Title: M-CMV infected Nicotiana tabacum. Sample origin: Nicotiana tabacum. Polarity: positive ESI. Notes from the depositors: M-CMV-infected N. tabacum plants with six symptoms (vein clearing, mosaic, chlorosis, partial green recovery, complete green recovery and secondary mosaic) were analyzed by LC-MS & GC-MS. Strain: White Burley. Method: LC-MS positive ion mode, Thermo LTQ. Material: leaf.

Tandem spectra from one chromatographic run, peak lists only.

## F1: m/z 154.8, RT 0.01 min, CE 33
MZ;Height
94.8;5.2
109.0;16.9
110.0;9.2
121.9;6.5
122.9;6.7
127.0;5.8
135.9;85.0
137.0;100.0
138.0;5.5
155.0;8.1

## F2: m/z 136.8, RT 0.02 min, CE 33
MZ;Height
118.8;100.0
136.9;4.0

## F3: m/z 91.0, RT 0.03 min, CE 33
MZ;Height
61.9;4.7
72.9;13.2
73.8;3.6
90.9;100.0

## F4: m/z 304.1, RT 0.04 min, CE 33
MZ;Height
199.1;20.4
286.2;11.7
286.9;100.0

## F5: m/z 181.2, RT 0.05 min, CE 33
MZ;Height
133.0;57.5
134.0;100.0
135.0;34.3
162.0;6.3
163.0;25.2
164.0;4.9

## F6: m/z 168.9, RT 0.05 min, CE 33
MZ;Height
121.9;7.7
123.0;7.3
140.3;11.1
141.1;100.0
149.9;35.8
150.9;67.3
152.1;18.4

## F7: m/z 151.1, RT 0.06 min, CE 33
MZ;Height
106.9;6.4
108.9;5.1
122.0;12.3
123.0;100.0
124.1;14.2
131.8;34.6
132.8;72.3
151.1;35.9

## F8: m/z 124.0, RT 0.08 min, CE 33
MZ;Height
67.9;9.4
106.9;100.0
123.9;51.5

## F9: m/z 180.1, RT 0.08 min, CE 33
MZ;Height
123.0;4.4
132.0;8.4
133.0;70.0
134.0;75.9
135.1;18.8
146.8;7.4
151.0;7.6
160.9;19.7
161.9;24.1
163.1;100.0

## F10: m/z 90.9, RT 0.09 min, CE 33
MZ;Height
61.9;4.7
73.0;11.0
74.0;2.2
90.9;100.0

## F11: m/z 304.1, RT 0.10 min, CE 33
MZ;Height
199.1;20.2
286.2;13.3
287.0;100.0

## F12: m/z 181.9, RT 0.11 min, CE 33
MZ;Height
133.0;45.3
133.9;100.0
135.0;39.2
136.1;4.7
163.1;7.4
163.9;25.4

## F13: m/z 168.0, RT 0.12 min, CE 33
MZ;Height
84.9;4.2
121.0;32.6
122.0;15.7
123.0;9.3
124.9;4.3
131.9;4.5
134.9;12.1
139.3;10.2
140.1;18.5
148.4;5.8
149.3;59.4
149.9;100.0
151.1;58.7

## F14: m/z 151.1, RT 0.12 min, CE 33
MZ;Height
89.0;4.5
107.0;6.7
109.0;5.2
122.2;16.7
123.0;100.0
124.0;14.3
131.0;4.5
131.9;54.7
132.8;48.7
134.0;4.1
151.0;32.3

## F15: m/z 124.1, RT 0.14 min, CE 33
MZ;Height
68.0;8.2
106.9;100.0
123.9;51.2

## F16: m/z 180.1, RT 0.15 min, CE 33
MZ;Height
123.1;4.9
132.0;9.7
132.9;76.5
134.0;97.4
135.1;24.2
146.8;7.8
150.9;7.7
160.9;14.3
161.8;20.8
163.0;100.0

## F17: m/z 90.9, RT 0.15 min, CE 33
MZ;Height
61.9;4.0
72.0;2.1
73.0;14.5
73.9;5.1
90.8;100.0

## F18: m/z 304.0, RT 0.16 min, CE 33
MZ;Height
199.2;23.3
286.1;11.3
286.9;100.0

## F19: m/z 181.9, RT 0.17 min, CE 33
MZ;Height
133.1;55.4
134.0;100.0
135.0;40.9
136.0;5.0
163.3;9.9
163.9;26.4

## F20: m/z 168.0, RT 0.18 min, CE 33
MZ;Height
120.9;21.0
122.0;11.6
123.0;6.1
135.0;8.1
139.0;9.3
139.9;18.4
148.9;31.1
149.9;100.0
151.0;54.5
168.0;5.3

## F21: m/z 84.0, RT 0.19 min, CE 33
MZ;Height
83.0;6.3
83.9;100.0

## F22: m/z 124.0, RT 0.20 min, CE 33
MZ;Height
67.9;7.0
106.9;100.0
123.9;44.8

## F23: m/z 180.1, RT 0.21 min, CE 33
MZ;Height
123.0;4.0
131.9;10.1
133.0;67.8
134.0;76.1
135.0;19.2
146.9;7.0
150.9;6.7
161.0;13.3
161.9;23.0
163.0;100.0

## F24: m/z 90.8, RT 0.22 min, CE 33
MZ;Height
61.9;7.3
72.0;0.8
73.0;7.2
74.1;0.8
90.8;100.0

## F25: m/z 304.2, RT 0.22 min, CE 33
MZ;Height
199.1;17.0
286.8;100.0

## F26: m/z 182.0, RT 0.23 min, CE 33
MZ;Height
133.2;61.7
134.0;100.0
135.0;44.0
136.0;6.0
163.1;9.0
164.0;36.0

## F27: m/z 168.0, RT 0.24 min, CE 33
MZ;Height
121.0;27.2
122.0;14.7
123.0;4.8
134.9;7.3
139.0;11.4
140.0;19.0
149.1;41.6
149.9;100.0
151.1;57.8

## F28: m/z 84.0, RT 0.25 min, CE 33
MZ;Height
83.0;6.2
83.8;100.0

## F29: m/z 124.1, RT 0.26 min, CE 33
MZ;Height
68.0;7.1
106.9;100.0
123.9;50.8

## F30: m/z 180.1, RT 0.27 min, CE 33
MZ;Height
123.0;4.3
132.1;12.3
132.9;72.3
134.0;98.9
135.0;21.7
147.0;4.9
151.0;7.4
161.0;16.3
161.9;19.0
163.1;100.0

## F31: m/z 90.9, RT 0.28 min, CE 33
MZ;Height
61.8;6.7
72.9;11.2
90.8;100.0

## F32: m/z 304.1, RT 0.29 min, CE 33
MZ;Height
199.2;24.0
285.5;4.5
286.4;27.5
287.1;100.0

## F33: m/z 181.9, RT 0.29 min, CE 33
MZ;Height
132.9;48.0
133.9;100.0
135.0;41.9
135.9;5.3
163.1;7.7
163.9;28.3

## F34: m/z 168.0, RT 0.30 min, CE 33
MZ;Height
106.9;4.1
121.0;25.2
121.9;13.3
123.0;6.1
131.8;4.0
134.9;8.7
139.0;11.2
140.1;23.4
149.2;53.4
149.9;100.0
151.1;66.8
167.9;5.0

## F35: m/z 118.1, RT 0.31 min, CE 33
MZ;Height
72.0;3.7
73.9;0.9
74.8;2.2
85.0;1.9
88.9;0.6
90.0;1.0
91.0;0.6
98.9;1.9
99.9;5.6
101.0;3.1
118.0;100.0

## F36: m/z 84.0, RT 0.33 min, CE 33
MZ;Height
55.0;0.1
83.8;100.0

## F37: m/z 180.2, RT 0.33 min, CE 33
MZ;Height
132.1;7.4
133.0;74.6
133.9;100.0
134.9;22.9
151.1;4.5
161.0;11.4
162.0;19.7
163.1;80.8

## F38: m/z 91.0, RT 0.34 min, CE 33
MZ;Height
61.9;5.7
72.9;8.6
74.0;3.9
90.9;100.0

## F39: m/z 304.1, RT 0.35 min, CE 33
MZ;Height
199.2;18.4
286.9;100.0

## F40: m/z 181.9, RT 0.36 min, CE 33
MZ;Height
133.0;46.1
134.0;100.0
135.1;37.3
136.0;5.0
163.1;6.5
164.0;22.1

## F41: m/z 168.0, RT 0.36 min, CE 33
MZ;Height
121.0;28.7
122.1;17.1
123.0;5.4
134.8;5.8
138.9;7.7
140.0;15.2
148.9;30.6
149.9;100.0
151.1;44.3

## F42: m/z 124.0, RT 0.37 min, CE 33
MZ;Height
67.9;8.2
106.0;4.3
106.9;100.0
123.9;51.6

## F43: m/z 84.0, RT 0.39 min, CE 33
MZ;Height
82.8;4.6
83.9;100.0

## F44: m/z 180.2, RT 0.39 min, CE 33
MZ;Height
132.0;6.5
133.0;74.9
134.0;100.0
135.0;23.1
150.9;4.7
160.9;8.7
161.9;14.6
163.0;79.3

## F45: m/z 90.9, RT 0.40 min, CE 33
MZ;Height
60.9;1.9
61.9;5.9
72.9;9.9
73.9;3.2
91.0;100.0

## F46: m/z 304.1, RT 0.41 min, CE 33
MZ;Height
199.1;17.3
286.2;8.5
286.8;100.0

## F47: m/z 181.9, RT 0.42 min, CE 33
MZ;Height
133.0;49.2
134.0;100.0
135.0;37.0
136.0;5.7
163.0;6.2
163.8;20.0

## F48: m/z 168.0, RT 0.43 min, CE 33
MZ;Height
120.9;22.6
121.9;19.2
122.9;7.1
131.9;4.9
135.0;4.4
139.0;11.5
140.2;16.5
149.0;25.6
149.9;100.0
150.9;52.8
168.0;4.3

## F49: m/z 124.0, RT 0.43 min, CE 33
MZ;Height
67.9;7.3
106.9;100.0
123.8;54.0

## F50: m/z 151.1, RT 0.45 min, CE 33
MZ;Height
89.0;4.4
106.8;5.3
109.0;4.5
122.0;12.2
123.0;100.0
124.0;17.2
131.9;43.3
132.8;38.2
134.1;5.0
151.0;36.0

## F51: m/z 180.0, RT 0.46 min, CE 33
MZ;Height
123.0;4.5
131.9;8.1
133.0;62.0
134.0;63.3
134.9;18.6
147.0;6.8
151.0;7.9
161.0;19.0
162.0;24.0
163.0;100.0
180.1;4.4

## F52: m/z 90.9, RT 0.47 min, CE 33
MZ;Height
61.8;4.1
71.9;1.6
72.8;11.4
73.9;2.1
91.0;100.0

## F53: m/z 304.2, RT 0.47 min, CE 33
MZ;Height
199.1;15.3
286.8;100.0

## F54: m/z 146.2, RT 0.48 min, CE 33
MZ;Height
71.9;46.0
74.9;24.7
112.1;13.1
126.9;5.3
128.9;100.0
146.2;6.5

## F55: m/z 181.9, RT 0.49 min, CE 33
MZ;Height
133.0;50.9
134.1;100.0
135.0;39.1
136.0;4.9
163.2;8.4
164.0;23.3
165.1;4.0

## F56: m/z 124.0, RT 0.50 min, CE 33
MZ;Height
67.7;8.0
105.9;5.2
106.9;100.0
123.9;49.8

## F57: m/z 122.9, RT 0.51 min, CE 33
MZ;Height
104.0;4.0
104.9;100.0
123.0;39.2

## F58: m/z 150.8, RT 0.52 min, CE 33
MZ;Height
132.8;100.0
150.9;7.4

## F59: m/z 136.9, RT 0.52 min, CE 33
MZ;Height
80.9;4.2
88.8;4.2
90.0;6.3
90.8;3.6
93.0;39.2
95.0;9.5
103.9;2.9
107.8;11.7
109.0;27.4
117.9;58.4
118.9;67.0
136.9;100.0

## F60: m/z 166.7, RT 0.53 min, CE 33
MZ;Height
120.1;4.3
121.0;9.7
123.1;14.0
133.9;4.4
134.8;14.6
138.0;7.0
138.9;14.9
148.0;100.0
148.9;48.4
166.9;7.2

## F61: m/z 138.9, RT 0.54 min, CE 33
MZ;Height
68.9;4.9
82.9;6.8
92.8;30.5
93.9;7.3
94.9;13.5
97.0;4.0
101.0;4.2
108.9;8.8
110.1;9.0
110.9;13.8
120.0;34.4
120.9;100.0
126.9;8.9
129.6;70.5
130.2;4.5
139.0;52.5

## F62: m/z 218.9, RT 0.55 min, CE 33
MZ;Height
200.8;100.0
218.8;47.9

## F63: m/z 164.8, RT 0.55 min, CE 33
MZ;Height
107.0;8.8
117.8;5.2
120.9;5.3
130.9;10.4
131.9;22.4
132.9;34.1
133.9;4.4
137.1;4.2
145.8;16.0
147.0;100.0
165.0;12.7
